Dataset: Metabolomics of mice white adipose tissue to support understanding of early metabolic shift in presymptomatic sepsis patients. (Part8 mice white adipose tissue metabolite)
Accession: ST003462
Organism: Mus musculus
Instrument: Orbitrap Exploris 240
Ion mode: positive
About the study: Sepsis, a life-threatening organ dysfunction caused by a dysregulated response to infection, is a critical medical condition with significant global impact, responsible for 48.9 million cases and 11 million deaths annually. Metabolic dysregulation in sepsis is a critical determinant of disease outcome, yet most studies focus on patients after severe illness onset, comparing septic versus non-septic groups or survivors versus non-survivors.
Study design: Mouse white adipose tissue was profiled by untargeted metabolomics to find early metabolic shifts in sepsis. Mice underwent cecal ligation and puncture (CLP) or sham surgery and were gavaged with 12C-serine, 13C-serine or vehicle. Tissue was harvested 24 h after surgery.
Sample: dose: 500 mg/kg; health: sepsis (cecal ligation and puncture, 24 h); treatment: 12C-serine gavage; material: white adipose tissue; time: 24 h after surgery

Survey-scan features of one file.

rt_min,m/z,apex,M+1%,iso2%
7.06,221.138,1.8e5,-,-
7.06,342.249,1.2e5,-,-
7.06,166.123,1.2e5,-,-
7.06,228.159,1.1e5,-,-
7.06,271.115,8.8e4,-,-
7.06,159.102,7.9e4,-,-
7.06,294.118,7.6e4,-,-
7.06,166.086,7.0e4,-,-
7.07,453.344,4.2e5,-,-
7.07,103.050,5.5e4,-,-
7.08,339.228,2.0e5,-,-
7.08,347.204,1.7e5,-,-
7.08,845.867,1.2e5,-,-
7.08,779.614,7.8e4,-,-
7.08,181.086,6.6e4,-,-
7.08,255.158,5.4e4,-,-
7.09,181.122,1.9e5,-,-
7.09,199.133,1.5e5,-,-
7.09,769.335,1.4e5,-,-
7.09,769.242,1.4e5,-,-
7.09,769.428,8.3e4,-,-
7.09,163.112,6.0e4,-,-
7.09,97.101,6.0e4,-,-
7.10,88.022,6.0e5,-,-
7.10,845.965,2.0e5,-,-
7.10,769.155,1.6e5,-,-
7.10,278.888,1.1e5,-,-
7.10,265.164,5.5e4,-,-
7.11,245.138,2.8e5,-,-
7.11,285.131,1.8e5,-,-
7.11,386.275,1.3e5,-,-
7.11,211.095,7.2e4,-,-
7.13,306.155,3.0e5,-,-
7.13,343.136,1.8e5,-,-
7.13,164.984,1.8e5,-,-
7.13,229.107,1.4e5,-,-
7.13,322.915,1.3e5,-,-
7.13,311.110,1.2e5,-,-
7.13,228.232,1.2e5,-,-
7.13,147.080,1.0e5,-,-
7.13,117.070,8.6e4,-,-
7.13,531.837,8.3e4,-,-
7.14,277.141,2.8e5,-,-
7.14,184.133,2.7e5,-,-
7.14,149.096,1.2e5,-,-
7.14,175.090,7.4e4,-,-
7.14,282.883,7.3e4,-,-
7.15,229.143,5.5e5,-,-
7.15,335.134,5.4e5,-,-
7.15,301.162,3.4e5,-,-
7.15,128.107,2.7e5,-,-
7.15,269.136,2.7e5,-,-
7.15,84.960,2.0e5,-,-
7.15,87.080,1.7e5,-,-
7.15,380.191,1.4e5,-,-
7.15,308.900,1.3e5,-,-
7.15,246.170,1.2e5,-,-
7.15,249.110,1.1e5,-,-
7.15,159.982,1.0e5,-,-
7.15,72.044,8.7e4,-,-
7.15,123.092,8.2e4,-,-
7.15,332.860,8.2e4,-,-
7.15,146.118,8.1e4,-,-
7.15,267.925,8.0e4,-,-
7.15,190.077,7.9e4,-,-
7.15,123.055,7.0e4,-,-
7.16,241.141,5.8e5,-,-
7.16,169.122,4.0e5,-,-
7.16,173.117,3.8e5,-,-
7.16,186.149,3.2e5,-,-
7.16,137.096,2.4e5,-,-
7.16,81.070,2.1e5,-,-
7.16,187.133,1.7e5,-,-
7.16,208.131,1.7e5,-,-
7.16,119.086,1.1e5,-,-
7.16,102.128,1.1e5,-,-
7.16,120.102,9.7e4,-,-
7.16,90.091,8.3e4,-,-
7.16,460.780,8.0e4,-,-
7.16,255.232,7.5e4,-,-
7.16,98.096,7.5e4,-,-
7.16,88.112,7.4e4,-,-
7.16,240.159,7.2e4,-,-
7.16,313.310,7.2e4,-,-
7.17,223.130,5.2e5,-,-
7.17,107.085,4.8e5,-,-
7.17,299.149,3.3e5,-,-
7.17,149.023,2.3e5,-,-
7.17,168.138,2.2e5,-,-
7.17,135.080,1.6e5,-,-
7.17,113.096,1.5e5,-,-
7.17,97.065,1.3e5,-,-
7.17,136.022,1.2e5,-,-
7.17,430.301,1.2e5,-,-
7.18,599.380,5.9e5,65,-
7.18,191.104,2.7e5,-,-
7.18,163.075,2.7e5,-,-
7.18,354.285,1.6e5,-,-
7.18,245.100,1.4e5,-,-
7.18,382.837,1.3e5,-,-
